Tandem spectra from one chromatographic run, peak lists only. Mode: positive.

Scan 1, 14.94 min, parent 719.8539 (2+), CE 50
157.8344 15
171.0765 39
221.3371 15
228.4061 100
541.2506 19
634.8086 29
646.3700 14
667.6379 14
719.8529 96
984.4391 27

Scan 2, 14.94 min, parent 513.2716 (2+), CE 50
129.1022 100
228.4037 55
263.5778 23
589.3195 23
625.3882 28
636.7149 25
769.3900 32
836.0875 25

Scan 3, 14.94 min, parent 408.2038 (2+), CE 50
87.1420 13
94.5784 13
212.9836 11
228.4177 100
444.1889 16
625.6602 13
686.0629 13
804.6376 14

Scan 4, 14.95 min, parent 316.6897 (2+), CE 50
70.0655 25
76.6915 16
84.0808 51
224.4151 15
228.4176 100
229.8933 14
401.0101 15

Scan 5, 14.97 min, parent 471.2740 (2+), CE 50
101.4415 45
110.0718 54
228.4025 86
228.4320 100
277.6420 46
406.5474 44
412.7529 41

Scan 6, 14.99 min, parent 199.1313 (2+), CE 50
53.8277 24
69.0699 26
72.0809 30
84.0806 59
86.0963 100
110.0717 76
156.0770 66
228.3991 54
228.4307 88
273.7641 23

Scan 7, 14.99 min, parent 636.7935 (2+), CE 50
165.3215 7
174.9629 7
205.5123 7
228.4096 100
228.4404 13
660.8380 8
827.6550 8

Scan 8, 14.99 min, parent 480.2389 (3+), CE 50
228.4169 100
267.0539 14
301.1742 15
331.4423 15
1115.5360 16

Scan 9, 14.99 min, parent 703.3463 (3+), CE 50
228.3580 18
228.4171 100
228.4745 23
703.3546 24

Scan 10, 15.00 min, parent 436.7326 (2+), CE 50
129.1022 61
143.0821 22
158.0927 23
175.1191 22
228.3992 47
228.4303 100
331.2083 33
372.7057 22
446.2358 38
631.3486 27

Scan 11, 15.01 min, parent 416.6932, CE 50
70.0651 100
84.0808 99
129.1026 58
175.1191 58
339.1878 38
406.2275 46

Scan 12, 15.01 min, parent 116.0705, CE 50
70.0650 100
116.0705 21

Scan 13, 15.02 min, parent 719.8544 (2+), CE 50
228.4227 100
244.0908 9
719.8581 15

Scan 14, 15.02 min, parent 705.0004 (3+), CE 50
228.4111 100
257.1778 22
1277.7451 21

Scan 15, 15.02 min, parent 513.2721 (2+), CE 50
119.8773 20
121.6761 20
129.1024 23
147.5506 23
228.3615 22
228.4182 100
228.4863 19
243.9043 21
441.2256 22
604.2934 28

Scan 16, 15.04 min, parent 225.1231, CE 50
58.0651 100
70.0651 38
75.0541 24
84.0444 82
86.0967 57
168.0683 38
225.1253 56

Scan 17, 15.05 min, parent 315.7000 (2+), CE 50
69.3726 7
70.0650 10
72.0809 31
84.0807 100
129.1033 10
164.2521 8
228.4008 16
228.4276 16
258.2527 8
363.6730 10

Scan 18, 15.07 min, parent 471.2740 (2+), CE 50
110.0713 54
119.5431 29
127.0859 27
129.1023 30
173.1285 36
173.5549 30
228.4121 100
678.9997 27
806.2081 38
911.5123 32

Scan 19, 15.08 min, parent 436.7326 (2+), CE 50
129.1024 32
184.5112 15
186.1250 17
228.4169 100
372.7034 24

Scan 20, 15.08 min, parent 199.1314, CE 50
69.9290 32
70.0657 32
74.0967 38
84.0807 54
86.0964 100
110.0710 63
156.0758 41

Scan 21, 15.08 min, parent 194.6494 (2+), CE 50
68.4414 14
70.0654 21
78.6345 17
83.4518 18
84.0807 98
86.0962 19
128.7766 14
228.4174 100
250.9005 15
376.0785 15

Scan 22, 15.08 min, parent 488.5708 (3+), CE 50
159.4126 9
228.4093 100
228.4400 17
266.8982 11
269.6234 9
564.6594 9
1139.4340 10
1285.3284 10

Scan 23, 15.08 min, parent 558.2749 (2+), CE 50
129.1023 11
134.8302 8
165.3832 8
210.8468 7
228.3989 57
228.4313 100
255.9453 7
257.9319 7
321.9030 7
356.4504 8

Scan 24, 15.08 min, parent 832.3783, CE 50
117.3992 11
129.1031 18
216.8917 12
228.3991 64
228.4319 100
649.9639 17

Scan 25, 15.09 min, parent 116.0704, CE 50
70.0650 100
116.0705 19

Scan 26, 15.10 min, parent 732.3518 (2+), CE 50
168.3164 23
214.8778 25
228.3999 66
228.4324 100
280.7645 26
314.0530 29
591.2870 25
630.8824 26
732.3578 50
800.4431 25

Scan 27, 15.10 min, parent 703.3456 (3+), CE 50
228.4116 100
526.3328 6
703.3471 11
1344.9277 7
2011.7089 7

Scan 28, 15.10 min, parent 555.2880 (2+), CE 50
127.0861 13
228.4172 100
277.7352 13
286.2292 12
339.8102 12
348.8964 12
389.1548 14
402.2859 15
781.3904 13
1010.8109 14

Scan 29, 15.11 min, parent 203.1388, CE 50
48.1264 15
59.4398 16
65.6389 17
84.0808 100
86.0965 37
158.7506 16

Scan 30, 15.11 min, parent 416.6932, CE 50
70.0650 73
75.9541 47
84.0441 47
84.0808 100
382.7844 48

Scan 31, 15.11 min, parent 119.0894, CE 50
43.9198 34
73.0841 100
84.7978 37
112.9073 34

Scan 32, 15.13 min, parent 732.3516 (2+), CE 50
216.2538 15
228.4175 100
472.9056 14
582.3019 22
617.3136 13
1352.4711 17
1449.0309 14

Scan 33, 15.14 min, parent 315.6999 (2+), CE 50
70.0650 12
70.7333 11
72.0807 47
84.0807 100
116.0714 12
129.1020 16
228.4080 42

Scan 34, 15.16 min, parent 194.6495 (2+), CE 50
84.0807 100
86.0962 37
88.5933 7
90.2362 7
98.0600 7
121.0361 7
130.0869 10
147.1122 8
228.4075 20
327.8341 8

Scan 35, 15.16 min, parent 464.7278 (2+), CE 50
99.5919 43
115.1155 40
129.1031 43
152.3857 46
173.5327 44
228.3839 59
228.4061 100
228.4548 77
326.7920 42
673.1429 47

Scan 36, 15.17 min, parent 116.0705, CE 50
70.0650 100
116.0705 19

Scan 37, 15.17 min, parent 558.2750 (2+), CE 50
129.1026 9
166.4412 8
227.2184 8
228.4081 100
228.4392 24
834.0209 9

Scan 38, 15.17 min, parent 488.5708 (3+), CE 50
196.8722 28
228.4224 100
244.8530 24
639.8290 29
691.3229 29
1369.3816 27

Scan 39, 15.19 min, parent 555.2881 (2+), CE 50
207.0196 17
228.4172 100
244.1667 18
311.1777 17
781.4046 22

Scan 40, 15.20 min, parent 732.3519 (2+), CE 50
228.4179 100
237.8432 8
417.9597 10
512.8174 8
582.8063 15

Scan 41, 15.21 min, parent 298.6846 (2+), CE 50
63.8333 13
70.0650 100
91.2478 14
117.4991 16
218.0578 14
226.2391 15
228.4184 53

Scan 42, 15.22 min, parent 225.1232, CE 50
58.0651 100
84.0445 81
86.0965 58
109.9623 23
111.0554 24
168.0682 82
225.1250 50

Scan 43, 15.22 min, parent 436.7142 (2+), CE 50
134.8321 13
150.7967 14
204.1845 12
228.4266 100
629.2653 12

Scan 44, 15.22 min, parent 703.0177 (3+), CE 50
174.3011 19
228.4171 100
273.2492 21
1114.4237 21
1252.6061 21
1468.5858 20
1592.5402 21
1735.7157 27

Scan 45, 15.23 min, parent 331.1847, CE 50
70.0651 100
82.0652 39
99.8509 40
112.0865 53
128.0716 39
184.8884 40
193.2017 39
291.9352 39

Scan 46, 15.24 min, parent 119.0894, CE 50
44.6988 39
73.0841 100
103.0547 52

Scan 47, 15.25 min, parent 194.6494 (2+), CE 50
70.0650 6
84.0806 100
86.0964 56
94.0646 5
129.1026 15
130.0858 8
147.1131 8
166.7242 5
228.4175 75
334.3989 6

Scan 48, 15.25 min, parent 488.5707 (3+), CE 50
214.5063 15
228.3977 34
228.4287 100
288.0059 15
385.3723 16
441.3607 14
718.3768 14

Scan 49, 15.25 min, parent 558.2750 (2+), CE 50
129.1029 13
228.4117 100
314.2966 7
446.2367 9

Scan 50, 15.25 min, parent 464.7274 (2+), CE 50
126.2389 54
153.5361 69
228.4047 100
228.4329 83
252.5040 63
491.9560 57
516.9496 68

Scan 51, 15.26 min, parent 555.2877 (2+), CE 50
130.6326 16
198.9478 16
228.3970 26
228.4278 100
555.2896 26

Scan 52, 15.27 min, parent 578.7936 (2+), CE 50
228.4273 100
408.9038 29
744.3249 30
793.1783 25
877.2405 24
965.2299 33

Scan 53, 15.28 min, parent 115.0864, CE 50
70.0650 100
115.0865 8

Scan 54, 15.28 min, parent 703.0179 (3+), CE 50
219.4008 15
228.4113 100
252.5782 15
254.3409 16
667.8445 16
683.5317 19
1745.6313 18

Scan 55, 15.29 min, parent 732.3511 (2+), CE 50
171.0767 22
201.3903 18
228.4228 63
352.6348 16
411.4992 17
582.2996 46
696.4958 19
732.3545 100
766.3221 19
951.4720 23

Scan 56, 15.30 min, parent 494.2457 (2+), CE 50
129.1020 19
228.4116 100
252.2898 7
365.6964 8
426.2422 7
637.3754 6
730.3912 13

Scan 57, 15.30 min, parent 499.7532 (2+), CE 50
132.1105 4
149.0238 4
193.9829 4
217.7935 5
228.4171 100
228.4427 8
291.3154 4
414.2459 5
445.2130 5

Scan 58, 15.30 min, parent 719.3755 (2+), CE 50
228.4180 100
488.7204 6

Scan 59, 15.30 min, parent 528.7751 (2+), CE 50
120.1746 21
128.4700 21
129.1022 32
129.6554 25
190.3155 21
228.3524 21
228.4177 100
613.6128 22
760.3503 21
893.4975 21

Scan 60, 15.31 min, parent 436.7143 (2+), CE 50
121.3952 14
121.6427 14
163.7004 19
183.3504 14
228.3944 30
228.4249 100
501.2066 22

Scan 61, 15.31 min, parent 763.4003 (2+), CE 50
178.3791 9
190.4583 10
199.8126 9
222.0588 12
228.4050 100
228.4374 42
423.7585 10

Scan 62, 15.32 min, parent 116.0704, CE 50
70.0650 100
116.0704 21

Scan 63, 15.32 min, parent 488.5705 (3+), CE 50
152.8115 32
157.7773 30
217.2286 35
218.0965 32
224.2622 31
228.4080 100
250.5479 33
547.6338 41
639.8195 63
805.0038 35

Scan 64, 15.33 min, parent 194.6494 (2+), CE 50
51.4921 25
69.8514 24
70.0649 59
84.0809 54
86.0965 33
86.8311 24
87.7749 23
95.5978 25
100.2175 30
228.4059 100

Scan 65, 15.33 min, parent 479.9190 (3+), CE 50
207.8666 6
228.3952 20
228.4262 100
352.0900 6
390.8690 6
391.0284 6
462.3998 7
512.3804 6
735.6130 6
1305.8303 6

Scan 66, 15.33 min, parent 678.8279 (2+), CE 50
164.1790 24
187.1057 31
215.8250 19
228.3990 47
228.4302 100
262.3702 22
373.7432 22
908.1325 28
1104.3898 25
1234.0299 25

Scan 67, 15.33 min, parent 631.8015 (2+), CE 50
228.4005 81
228.4327 100
492.6589 18

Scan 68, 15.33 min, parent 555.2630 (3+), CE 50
159.5387 52
164.5761 44
228.3748 57
228.3973 100
228.4334 97
228.4519 96
275.8019 52
866.8641 54
883.3160 53
1478.7566 51

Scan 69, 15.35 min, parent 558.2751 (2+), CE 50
129.1017 34
228.4082 100
228.4577 31
388.0163 28

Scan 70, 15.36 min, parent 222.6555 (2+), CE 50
56.9282 18
65.1124 20
70.0650 100
86.0965 70
97.4039 19
126.6820 19
175.1192 26
228.4023 68
228.4346 53
379.3488 18

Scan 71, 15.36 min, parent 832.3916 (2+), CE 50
228.4178 100
619.4542 20
832.3925 62
888.1600 24
1640.4277 24

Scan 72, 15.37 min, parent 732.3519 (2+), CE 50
171.0758 41
228.4190 70
528.9031 19
582.3022 49
582.7986 22
732.3487 100

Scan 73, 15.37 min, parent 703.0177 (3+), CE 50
159.0764 20
214.0654 18
228.4172 100
274.1185 20
503.4915 21
538.2915 21
694.9565 19
703.0182 71
780.9076 22
882.9590 27

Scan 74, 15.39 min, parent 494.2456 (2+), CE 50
117.2236 12
129.1023 39
175.1185 18
187.4673 12
228.4174 100
284.6913 12
365.6955 22
432.2214 14
730.3837 38

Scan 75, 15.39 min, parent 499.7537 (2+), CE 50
115.0870 40
127.0868 39
137.9962 35
140.6813 34
142.8874 36
228.4073 100
261.7166 36
337.8107 37
645.3376 42
815.8461 44

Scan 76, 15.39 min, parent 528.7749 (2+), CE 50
129.1025 32
143.8099 13
155.0814 17
187.1088 21
228.4181 100
658.3922 16
790.5043 12
842.4479 16
870.4389 15
901.1059 12

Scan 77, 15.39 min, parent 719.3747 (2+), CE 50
228.4175 100
240.6647 6
245.8779 6
416.2673 8
634.3235 16

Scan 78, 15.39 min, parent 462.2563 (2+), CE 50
146.0746 23
228.4178 100
295.3566 22
652.3538 31
680.3434 39

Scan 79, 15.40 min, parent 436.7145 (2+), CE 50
112.0865 16
129.1025 16
228.4035 100
228.4363 57
244.1669 13
501.2079 20
568.1558 12
629.2619 19
634.1548 14
769.3334 11

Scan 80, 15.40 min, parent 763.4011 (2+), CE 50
154.0664 12
228.4168 100
289.0487 14
678.0936 13
1090.4675 15
1115.8779 17

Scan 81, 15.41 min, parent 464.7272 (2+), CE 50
98.7376 12
102.0552 16
103.3701 12
129.1020 21
159.0775 14
228.4049 100
228.4373 47
457.2903 17
658.9614 12
823.2321 14

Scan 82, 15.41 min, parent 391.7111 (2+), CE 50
84.0808 77
94.1485 12
110.0716 38
115.8196 9
130.8490 11
213.4995 10
228.3968 41
228.4290 100
342.2441 11
354.7571 12

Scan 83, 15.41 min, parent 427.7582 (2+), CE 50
97.8626 21
110.0713 47
129.1021 24
228.4063 100
415.0117 23

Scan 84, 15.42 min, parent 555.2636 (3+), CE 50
153.3027 4
187.1079 6
228.4173 100
437.1801 4
605.7819 12
671.3582 5
698.3190 6
725.3389 9
853.8602 5
897.6558 5

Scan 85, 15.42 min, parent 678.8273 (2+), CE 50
151.0852 75
228.4068 100
286.1792 87
389.1381 86
527.5654 86

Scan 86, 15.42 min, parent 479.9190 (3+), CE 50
160.3141 13
177.5066 15
228.4170 100
262.5689 12
457.4919 14
530.8410 11
812.2239 14
1184.9934 13

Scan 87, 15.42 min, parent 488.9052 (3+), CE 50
171.0761 43
228.4011 92
228.4334 100
323.0236 34
339.4676 32
377.1385 31
639.8133 42
640.3146 47

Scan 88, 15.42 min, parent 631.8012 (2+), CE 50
228.4176 100
271.1189 21
313.7358 19
331.2094 19
398.8623 20
430.8932 23
798.1072 21

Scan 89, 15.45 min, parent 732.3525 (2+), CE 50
228.4169 97
309.0267 20
348.8051 20
582.3016 30
582.8057 41
732.3505 100

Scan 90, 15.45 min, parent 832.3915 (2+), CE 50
228.4001 18
228.4265 33
265.7232 18
582.9183 18
764.9191 18
832.3964 100
1627.6591 23

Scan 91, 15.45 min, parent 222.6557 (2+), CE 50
60.0556 32
61.0070 20
70.0650 100
83.6074 16
86.0962 26
131.7777 16
166.1134 19
175.1177 18
228.4243 91
360.1477 17

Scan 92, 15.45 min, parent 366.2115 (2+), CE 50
84.0807 24
86.0965 26
93.7941 21
160.3318 22
182.6129 23
228.4185 100

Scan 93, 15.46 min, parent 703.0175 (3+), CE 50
159.0776 18
171.0755 25
197.1030 20
228.3973 27
228.4283 100
326.1466 16
334.0133 17
469.8078 17
703.0220 65
1238.0963 21

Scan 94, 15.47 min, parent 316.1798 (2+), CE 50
70.0653 39
72.0808 44
84.0807 100
101.1305 15
129.1024 49
228.4071 95
285.1047 19

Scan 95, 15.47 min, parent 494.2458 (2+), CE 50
142.9126 51
228.3743 73
228.4016 100
228.4389 87
228.4673 60
248.7887 65
259.7415 54
338.4376 52
730.3804 73
737.7372 58

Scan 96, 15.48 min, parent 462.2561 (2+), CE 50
127.0866 23
155.0817 25
169.1087 18
228.4095 100
244.1670 19
455.2370 36
462.2604 20
595.3313 26
652.3525 23
680.3502 30

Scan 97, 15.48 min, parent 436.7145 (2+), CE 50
99.2113 10
113.0710 12
127.0499 10
129.1019 22
144.3568 9
173.2390 9
228.4172 100
478.3354 11
501.2017 15
629.2666 13

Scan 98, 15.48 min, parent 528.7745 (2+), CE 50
126.7226 7
129.1029 9
159.0380 9
186.5776 7
228.3949 18
228.4256 100
592.6868 7

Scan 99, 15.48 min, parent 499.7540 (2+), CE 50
112.2844 15
127.0865 24
154.5658 12
228.4239 100

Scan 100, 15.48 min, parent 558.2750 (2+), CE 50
129.0656 26
129.1021 27
195.9561 16
228.4064 100
228.4371 28
304.0462 16
492.6885 18
730.3914 22
814.8153 16

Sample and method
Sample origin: Escherichia coli
MS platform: Thermo Orbitrap Exploris 240
Dose: 4x MIC
Material: culture supernatant
Time: 4 h
Strain: clinical isolate
Study: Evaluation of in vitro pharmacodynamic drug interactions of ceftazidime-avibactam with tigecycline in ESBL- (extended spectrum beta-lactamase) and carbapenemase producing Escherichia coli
